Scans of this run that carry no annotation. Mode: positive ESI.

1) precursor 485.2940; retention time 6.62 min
134.0974=7
153.0731=9
200.1472=10
227.1454=7
228.1364=8
232.0642=8
239.1671=8
309.2012=9
322.2396=8
330.9366=8
335.2447=10
371.8322=8
379.6756=10
385.6793=8
396.2377=10
401.8995=8
411.2385=11
413.2100=8
413.7969=8
420.9083=9
429.2136=9
432.7256=13
442.2044=8
446.7824=8
446.8834=10
451.3044=18
483.2915=12
485.2886=100

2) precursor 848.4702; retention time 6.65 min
109.0259=10
117.0747=8
223.1016=11
271.1077=10
304.1711=13
313.1681=9
383.2435=9
452.2166=9
548.3193=11
607.2405=13
653.9387=9
654.7533=9
663.3398=11
665.3482=12
667.3160=9
701.3489=10
730.4075=10
731.3780=9
747.3959=11
749.4044=11
777.1166=9
808.0058=9
820.4775=9
824.5017=10
830.3413=8
844.4847=42
845.4788=37
846.4548=100

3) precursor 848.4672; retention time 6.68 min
159.1352=7
209.0141=8
287.1200=8
305.1786=8
331.0953=7
380.1405=7
414.8373=10
415.2955=9
468.1969=8
470.2238=7
484.2457=7
549.2844=12
579.2756=8
646.3517=10
662.3394=8
706.4500=7
720.7894=10
730.3856=10
738.8553=13
776.9502=8
782.2908=8
829.5157=8
835.4305=10
844.4786=29
844.7703=10
845.4843=45
846.4524=100
848.4604=33

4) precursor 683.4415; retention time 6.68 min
66.0802=81
171.0140=100
219.0769=75
245.1037=85
258.2856=72
309.1447=72
327.6782=96
334.2208=83
351.7689=72
358.2150=72
463.1938=77
583.2103=74
604.3112=72
661.1042=75
664.7220=75
681.3904=60

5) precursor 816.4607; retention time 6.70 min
131.0603=2
203.1486=2
204.1569=1
212.1306=1
226.9493=2
323.2369=2
331.1992=2
430.9138=1
475.3158=3
614.2651=1
631.4064=1
632.3348=3
633.3329=3
634.3254=2
634.3605=2
671.3718=1
672.7371=2
694.3543=2
699.3698=3
700.3847=2
717.3726=2
802.5355=3
803.5376=2
812.4763=14
813.4799=18
814.4009=2
814.4925=13
816.4525=100

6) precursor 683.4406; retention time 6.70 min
158.9672=6
294.1813=7
336.9265=6
383.1075=6
408.3147=6
501.7990=6
546.9970=7
552.7282=8
573.7947=7
612.7172=7
661.4119=6
662.4770=6
680.3890=5
683.4322=100

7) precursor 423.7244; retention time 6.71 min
127.0740=8
131.0490=8
142.0856=8
200.0851=11
218.9210=10
227.2013=10
229.0480=9
288.9477=11
310.6621=8
311.1394=9
338.0673=9
343.6858=9
354.2897=9
367.7138=8
369.1235=10
375.2131=11
378.2069=9
379.8809=9
381.1660=9
406.2401=9
410.1809=9
415.7341=12
416.7380=11
417.2045=8
419.2477=10
421.2352=11
421.7187=11
423.7216=100

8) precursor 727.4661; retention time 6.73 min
121.0971=2
128.9543=2
226.9651=3
261.2336=3
304.2128=3
365.2065=3
377.2821=2
389.8763=2
431.8270=2
463.2367=2
466.2874=2
471.8395=3
597.7631=3
600.3400=2
647.0858=3
669.3897=2
725.8158=3
727.4572=100

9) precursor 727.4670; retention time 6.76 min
180.9540=3
200.0991=3
226.9496=3
228.1001=3
247.2148=3
249.1431=3
299.0280=3
344.2531=3
367.8282=4
392.8768=3
406.2319=4
433.2387=3
454.1575=3
456.7437=3
480.0418=3
488.1914=3
492.2279=4
537.8004=3
545.9360=3
564.7812=4
575.0825=3
575.9706=3
634.0446=3
638.6938=3
644.4763=3
724.2230=3
727.4584=100

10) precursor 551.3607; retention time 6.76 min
236.7506=6
259.1148=5
271.1504=5
277.1547=5
287.1441=7
310.2657=6
313.0309=6
325.1469=5
326.3035=7
381.1659=5
398.8922=6
454.4714=5
474.6974=5
500.8229=8
510.0000=5
526.9855=5
548.4035=5
551.3557=100

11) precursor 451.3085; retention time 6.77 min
193.0837=11
213.1841=8
219.0947=9
223.1285=9
236.1354=9
250.1781=8
257.2089=9
262.0933=10
264.1984=11
271.1570=9
308.2601=9
326.1741=10
335.0475=9
368.8481=9
371.6668=10
373.1609=13
375.1558=12
387.1960=9
398.7094=11
410.7050=10
419.7552=8
431.7086=12
434.7065=8
448.2050=9
448.3061=9
448.7614=11
449.2873=13
451.3030=100

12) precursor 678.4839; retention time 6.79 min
133.0801=89
153.0902=53
187.1154=61
214.1443=47
247.2064=46
265.0468=46
269.9001=43
302.1822=43
336.2583=55
382.2082=46
411.2660=48
476.8640=42
509.2634=57
546.8714=47
569.7922=45
624.7972=43
626.4998=43
662.4617=81
675.3571=47
675.4288=49
678.4807=100

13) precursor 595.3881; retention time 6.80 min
135.0527=1
178.1033=1
199.0991=1
238.8377=1
243.1216=2
258.1387=1
271.1505=1
330.9725=1
342.8819=1
358.1551=1
367.3704=1
371.1567=1
415.1904=1
436.4803=1
437.1625=1
449.4743=1
465.0332=1
465.1710=1
469.2385=1
485.7145=1
509.2745=2
510.2776=1
582.3124=1
593.0647=1
593.2772=2
593.3269=1
593.4027=2
595.3832=100

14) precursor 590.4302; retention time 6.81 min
119.8454=29
130.1618=25
135.0828=24
148.0835=23
171.0688=22
175.1065=23
177.1112=23
191.1141=20
221.1352=23
243.1238=20
271.1505=23
283.1812=21
301.1382=20
302.1476=20
310.1817=22
319.1171=22
335.1569=19
341.1997=21
343.2358=21
350.1807=20
472.3544=20
495.8424=23
509.2812=35
510.2384=21
521.8262=21
573.3999=63
574.3948=30
590.4297=100

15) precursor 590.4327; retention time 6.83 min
137.0538=42
147.0885=51
199.0868=43
247.2033=62
248.2082=39
271.1485=100
291.2300=63
292.2386=61
315.1861=42
325.0320=42
346.2474=43
353.2151=48
423.7177=51
473.3929=46
509.3034=52
521.2032=45
526.7615=54
573.3917=94
574.3954=33
575.4213=67
584.3503=50
588.3649=45

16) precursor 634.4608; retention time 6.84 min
177.1297=26
199.1093=27
220.9309=26
226.9472=28
291.1916=26
297.1758=21
327.8873=24
427.2567=21
441.2501=21
491.2657=24
537.3204=21
590.3073=22
603.1915=22
617.4529=25
618.4302=23
623.8619=30
634.4539=100

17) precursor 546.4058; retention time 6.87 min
121.0686=18
133.0835=42
133.9789=17
155.0690=21
177.1125=22
252.1048=18
273.2223=16
317.2566=34
335.2296=17
348.8670=18
375.1704=23
403.2295=38
404.2407=18
405.2295=18
422.8127=18
423.7217=21
424.2176=19
432.3235=17
433.2054=27
436.3138=20
499.8700=23
506.1864=17
518.7433=19
529.3717=59
530.3962=19
543.3945=18
544.3558=18
546.4000=100

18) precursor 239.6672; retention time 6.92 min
114.9545=16
143.0693=17
147.0799=17
150.1248=15
151.0836=17
151.1459=15
165.0774=14
165.1037=17
177.1720=21
181.0918=19
182.0881=24
189.0997=15
197.0223=29
203.1171=16
205.1148=14
218.1342=51
218.2212=15
223.1274=14
224.8381=19
225.1443=100
226.1432=16
227.1330=15
233.2325=17
236.1383=22
237.1425=16

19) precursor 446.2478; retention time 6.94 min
107.0854=2
215.1270=2
244.8144=3
248.2017=2
250.2346=2
261.1310=2
263.2645=2
291.1953=2
301.2800=2
346.1997=2
346.2737=2
374.7007=2
392.4276=2
414.1856=2
423.7305=2
424.7431=3
443.3099=4
446.2435=100

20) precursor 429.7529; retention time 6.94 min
171.0377=17
179.1461=9
226.9494=21
245.1446=11
256.0326=9
284.1566=9
298.1602=9
323.2601=26
324.1660=10
324.2613=21
324.3288=8
328.1905=11
331.2262=8
354.1671=9
361.2469=8
372.1892=11
373.1782=9
373.6805=8
374.6974=18
378.2304=10
381.6997=100
382.2031=36
384.7049=16
387.7245=9
395.2383=9
420.7432=35
421.2436=10
429.7509=71

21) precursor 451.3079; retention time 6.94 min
167.0732=5
198.9719=5
214.1211=7
282.9437=7
344.1327=6
350.2406=6
374.1693=5
423.7264=6
428.7065=5
433.6949=7
448.2385=43
448.7660=7
449.2473=18
451.3039=100

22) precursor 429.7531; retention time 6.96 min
166.0535=6
189.1658=6
195.1249=6
218.1121=6
315.1690=8
323.2604=21
324.2812=7
371.1994=6
372.6976=6
374.6958=16
375.1953=14
377.7023=6
378.7208=12
381.1743=6
381.7030=93
382.2017=30
382.3292=7
382.7094=12
383.7135=7
384.7127=19
385.2135=8
387.2265=15
397.2388=7
412.7612=7
420.7432=22
421.2408=16
425.2419=8
429.7482=100

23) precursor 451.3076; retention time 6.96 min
147.0802=4
326.2717=4
356.1056=3
356.6843=3
362.2237=3
391.1947=3
400.3172=3
404.0452=4
416.2339=4
433.2021=3
433.3015=4
448.2448=23
448.7747=7
449.2412=18
451.3044=100

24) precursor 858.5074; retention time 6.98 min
285.1643=9
346.1367=8
394.8759=8
404.8895=8
456.5235=8
515.2412=9
522.3904=8
548.3853=9
567.4290=9
578.2936=11
589.1382=8
664.3447=21
672.3857=8
674.3897=12
677.3505=30
678.3563=20
679.3596=15
748.3998=11
756.4397=9
762.4089=14
763.3995=18
773.4440=50
774.4526=23
775.4622=8
814.9751=12
843.5242=7
854.3668=8
858.4984=100

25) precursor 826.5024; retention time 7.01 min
451.2794=2
452.2146=6
452.2787=3
453.2838=2
470.2280=3
538.2487=2
547.3730=3
548.3759=6
549.3814=8
550.3831=3
646.3415=8
647.3494=2
648.3550=2
685.3875=2
692.3645=3
704.3798=3
708.3588=3
713.3849=6
714.3861=3
731.3998=5
732.3998=3
764.4966=3
806.4552=3
808.4733=5
809.4890=3
822.5452=3
824.4996=3
826.4945=100

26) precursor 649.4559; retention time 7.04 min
105.0845=11
170.2030=9
203.9379=8
231.1008=8
245.1537=9
286.3147=8
288.9206=8
306.8954=8
323.2583=11
325.2223=8
363.1860=8
422.8129=7
432.2244=10
447.1396=7
483.3749=8
537.8051=8
602.1307=7
647.3546=8
647.4326=5
649.4495=100

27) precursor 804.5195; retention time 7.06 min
131.0535=18
161.0795=13
181.0933=18
213.1551=14
218.1156=27
226.9592=14
228.1022=58
228.1563=29
246.1115=38
262.1414=53
263.1556=28
266.1768=13
297.2192=34
313.1613=15
331.1655=29
331.2010=100
332.2018=25
359.1953=66
438.2965=41
443.2231=14
444.2483=96
445.2563=32
511.2773=13
529.3671=17
543.3187=27
544.3259=16
802.5046=18
804.5127=66

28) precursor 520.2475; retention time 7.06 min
119.0731=7
133.1007=8
140.9561=9
219.1006=8
279.2129=8
346.8292=7
362.2346=9
398.2604=7
402.3102=7
423.7178=7
442.1747=7
451.3035=6
451.8869=7
479.3206=6
487.2909=6
513.5977=7
517.3725=13
518.3085=6
518.3741=7
520.2424=100

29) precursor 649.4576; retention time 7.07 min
151.8834=7
158.9621=9
222.9264=9
240.8813=7
242.0380=7
243.9468=10
279.1597=7
346.2692=9
365.1801=10
375.2439=7
402.8413=8
403.2489=9
416.9686=8
425.2351=8
456.2468=9
520.9717=9
548.6506=8
553.2710=9
563.2451=7
567.1488=7
576.3528=8
596.2510=9
645.5045=8
647.1318=8
647.2229=9
647.3519=8
647.4383=8
649.4491=100

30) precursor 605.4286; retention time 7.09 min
155.0863=7
198.0742=5
248.0916=5
266.1753=5
272.3117=6
273.1432=5
288.0211=6
313.2138=6
331.2256=6
333.1991=6
333.2299=8
334.2360=5
362.0032=5
405.9428=6
415.2184=6
423.7257=6
439.0242=6
547.6995=6
569.8343=7
603.2107=5
605.4216=100

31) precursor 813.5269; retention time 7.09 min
99.1119=17
218.1166=42
219.1210=18
228.1046=27
246.1082=21
246.1373=17
262.1430=27
326.2889=18
331.1611=34
331.2019=76
332.1993=20
333.2105=22
359.1948=30
438.1963=28
444.2510=100
445.2531=51
446.2505=47
447.2490=21
646.3499=23
647.3438=19
678.3588=20
694.3401=26
695.6310=18
713.3801=40
809.4944=82
810.4933=78
811.5053=22
813.5198=32

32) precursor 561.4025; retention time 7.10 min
139.0367=8
162.9414=7
252.2691=8
252.9903=6
263.1252=6
270.3123=7
275.1964=6
288.9271=6
295.1958=6
338.2023=7
353.0578=8
361.8215=6
400.1888=6
424.9105=6
472.1766=7
559.3827=7
561.3969=100

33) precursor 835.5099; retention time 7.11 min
647.3464=5
648.3600=3
830.4690=5
831.4701=100
832.4751=84
833.4799=38
835.5013=43

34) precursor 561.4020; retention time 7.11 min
72.0095=4
158.9646=8
243.2161=5
308.9070=4
317.1574=4
323.3191=4
356.8980=4
361.1028=5
363.0343=4
376.3087=4
429.0936=4
429.7494=4
430.2529=5
468.2711=4
491.2866=4
497.2704=5
512.7320=5
552.3678=4
559.2372=5
561.3961=100

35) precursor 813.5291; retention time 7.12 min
118.9428=9
140.0926=7
217.1546=7
218.1192=15
228.0972=18
229.1072=10
246.0876=9
246.1131=15
262.1444=42
288.9273=7
331.1677=29
331.2021=19
332.2030=11
359.1973=20
360.1961=15
438.1995=9
444.2491=60
445.2512=51
446.2542=19
456.2101=16
543.3173=8
545.3290=15
646.3384=7
695.3403=8
809.4819=80
810.4927=100
811.4960=28
813.5251=55

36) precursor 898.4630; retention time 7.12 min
248.1733=8
337.1529=8
444.2478=6
452.2127=8
599.3065=7
621.3739=9
684.3703=8
709.3621=6
713.3815=8
714.3653=10
815.9236=8
823.2397=10
826.4934=6
828.5535=8
830.2330=8
830.4658=100
831.4657=43
832.4646=12
833.4949=7
834.4897=5
836.4989=6
840.3512=8
896.5914=7

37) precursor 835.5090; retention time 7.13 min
452.2139=4
647.3473=5
831.4701=100
832.4758=87
833.4792=42
835.5010=26

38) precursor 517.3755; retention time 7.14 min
248.9358=7
259.1534=7
271.1505=6
278.2128=9
305.2484=9
346.8960=6
395.1955=6
423.6687=7
423.7148=11
424.2325=7
435.1715=9
453.1740=7
477.2029=6
483.4187=6
497.2704=6
498.4873=6
515.2590=7
515.2998=5
517.3712=100

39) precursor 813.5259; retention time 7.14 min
219.1216=17
228.1022=22
229.1003=15
246.1140=12
262.1451=33
263.1408=30
268.1828=10
331.1674=36
331.2023=68
332.2061=23
333.2053=12
359.1965=23
360.2034=17
361.2140=16
380.1408=11
444.2503=65
445.2463=78
446.2584=18
543.3198=16
544.3268=12
634.3454=11
727.7156=13
757.9782=10
783.3723=9
809.4840=82
810.4909=100
811.4905=20
813.5250=22

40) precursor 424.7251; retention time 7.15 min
131.0481=19
150.1054=14
184.2135=17
185.1331=17
194.0945=15
215.1531=15
216.1001=14
220.1743=21
221.0908=14
230.0642=16
285.2246=15
287.1404=14
290.0686=14
295.1516=27
323.6628=15
334.1811=15
338.1660=29
361.2454=15
363.1595=16
363.6635=14
365.1779=17
374.1880=22
385.1668=18
410.7454=17
416.7533=16
422.2854=15
422.3302=19
424.7201=100

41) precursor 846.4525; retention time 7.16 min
345.2223=4
351.1272=4
369.1003=4
376.1851=4
444.2360=4
453.2544=4
569.2313=4
626.9528=5
646.3369=5
661.3799=8
662.3109=6
662.3817=12
663.3887=4
708.3249=5
731.3907=4
746.4426=4
750.4022=4
757.4728=4
758.4839=6
759.4636=5
760.4957=4
761.3900=4
809.0223=5
833.6025=4
842.5165=14
843.5374=10
844.4811=17
846.4422=100

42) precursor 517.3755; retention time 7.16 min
114.0515=45
193.1030=52
217.1195=42
253.1488=46
327.1705=100
360.7813=42
380.2803=42
381.7683=55
423.3859=49
423.7177=64
427.1044=54
489.3970=49
505.2286=43
515.3220=45

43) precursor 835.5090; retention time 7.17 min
647.3507=3
831.4711=100
832.4736=73
833.4758=20
835.5013=5

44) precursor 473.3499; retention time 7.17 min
227.1331=6
291.2357=6
299.9614=7
300.2648=6
332.9523=5
336.2982=6
361.2464=6
374.1881=7
402.3021=6
409.3467=5
431.7113=6
432.7334=8
447.7415=9
452.2083=7
459.1250=6
473.3446=100

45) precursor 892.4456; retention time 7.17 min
317.1183=7
340.1526=9
367.0956=7
386.1335=7
450.2424=7
470.2154=11
486.1954=25
487.1145=7
495.5762=7
527.2531=7
528.2426=9
597.2935=20
598.2908=9
615.2961=10
616.3149=8
625.2554=9
638.3065=7
673.9657=9
675.3403=7
692.3891=8
714.3757=12
751.3839=12
829.4759=7
830.4679=100
831.4733=9
846.4236=12
847.4322=11
892.4349=33

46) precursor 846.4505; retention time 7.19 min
188.1428=3
287.2647=3
339.7044=3
365.1452=3
440.2278=3
452.2924=3
486.2101=3
662.2964=4
667.2999=3
709.3406=3
724.3430=3
725.3338=3
729.3716=3
732.4630=2
736.8489=3
747.4093=3
749.3934=5
749.4528=3
750.3849=3
751.3938=3
757.4627=7
758.4153=2
758.4744=3
816.4454=3
842.5258=9
843.5267=11
844.4816=8
846.4395=100

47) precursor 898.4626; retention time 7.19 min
708.3542=4
830.4656=100
831.4707=42
832.4702=12
833.4811=5

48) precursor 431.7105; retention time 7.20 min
151.8954=10
183.0172=10
195.0381=9
204.0968=9
207.0434=9
211.1383=13
216.0371=9
220.1701=13
257.0985=9
269.1708=17
285.0824=14
325.1105=10
326.6519=9
346.2840=9
361.2543=44
372.1170=11
373.1611=31
373.2719=9
373.6732=15
374.1674=21
375.1622=23
380.3070=10
381.7134=10
387.6897=10
423.7189=18
429.3182=100
429.7435=9
431.7061=75

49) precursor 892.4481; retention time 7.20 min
212.1215=6
333.1130=6
339.1544=9
343.1430=7
365.1871=7
407.1183=6
452.2120=8
468.1764=10
486.1892=20
487.1912=12
560.3524=6
591.8356=8
597.2938=38
598.3005=13
624.2623=20
677.2805=7
713.3776=12
724.3267=14
728.3068=6
750.3843=7
751.3763=13
830.4640=100
831.4699=16
846.4281=22
847.4449=6
888.4043=7
890.5353=6
892.4348=38

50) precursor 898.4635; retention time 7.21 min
830.4669=100
831.4708=55
832.4761=18
833.4726=7
852.4468=3

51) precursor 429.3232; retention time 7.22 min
121.1032=3
185.1790=3
220.1751=4
228.1064=3
244.0702=3
248.1653=4
257.0587=3
303.1513=3
304.1537=3
323.2616=5
324.1640=3
354.1034=4
360.6586=3
361.2469=14
362.2549=5
367.6981=3
372.6735=3
373.1656=19
373.6661=5
374.1653=9
374.6703=10
382.2054=5
385.1003=3
386.9460=3
409.2176=3
426.7305=3
427.2506=3
429.3189=100

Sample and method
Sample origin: Cyanobacteria
Mass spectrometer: maXis
Preparation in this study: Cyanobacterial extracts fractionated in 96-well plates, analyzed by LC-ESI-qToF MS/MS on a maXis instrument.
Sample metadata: method: LC-ESI-qToF MS/MS, maXis
Study: Cyanobacteria
Accession: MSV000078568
